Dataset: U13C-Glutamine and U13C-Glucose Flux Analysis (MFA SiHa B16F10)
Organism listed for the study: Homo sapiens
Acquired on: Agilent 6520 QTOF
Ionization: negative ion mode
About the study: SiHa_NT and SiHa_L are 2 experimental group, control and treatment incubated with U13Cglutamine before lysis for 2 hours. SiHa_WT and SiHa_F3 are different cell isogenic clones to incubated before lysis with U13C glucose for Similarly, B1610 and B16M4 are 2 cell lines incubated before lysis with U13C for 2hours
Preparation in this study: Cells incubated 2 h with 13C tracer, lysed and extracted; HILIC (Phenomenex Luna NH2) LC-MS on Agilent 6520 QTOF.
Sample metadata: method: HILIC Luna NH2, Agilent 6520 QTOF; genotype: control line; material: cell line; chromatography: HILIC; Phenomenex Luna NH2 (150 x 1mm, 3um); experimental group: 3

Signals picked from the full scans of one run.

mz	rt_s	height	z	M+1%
874.895	698	1.3e3	-	-
232.958	698	1.2e3	-	-
716.922	698	1.2e3	-	-
546.910	698	1.1e3	-	-
235.181	699	2.4e3	-	-
696.982	699	2.3e3	-	-
734.871	699	1.5e3	-	-
568.885	699	1.2e3	-	-
510.020	699	1.1e3	-	-
451.983	699	9.9e2	-	-
628.889	700	2.1e3	-	-
590.999	700	1.8e3	-	-
60.018	700	1.7e3	-	-
686.925	700	1.6e3	-	-
320.976	700	1.4e3	-	-
708.899	700	1.4e3	-	-
173.959	700	1.3e3	-	-
560.973	700	1.3e3	-	-
764.840	700	1.0e3	-	-
470.030	701	3.0e3	-	-
598.950	701	2.3e3	-	-
528.951	701	1.3e3	-	-
183.006	701	1.3e3	-	-
336.904	701	1.1e3	-	-
748.848	701	9.8e2	-	-
738.994	702	2.5e3	-	-
626.910	702	1.9e3	-	-
455.012	702	1.5e3	-	-
706.843	702	1.3e3	-	-
560.964	702	1.2e3	-	-
638.939	702	1.1e3	-	-
359.946	702	9.8e2	-	-
705.989	703	2.1e3	-	-
762.954	703	1.3e3	-	-
816.871	703	1.2e3	-	-
500.911	703	1.0e3	-	-
211.075	704	1.1e3	-	-
444.974	705	2.6e3	-	-
396.967	705	1.9e3	-	-
668.997	705	1.3e3	-	-
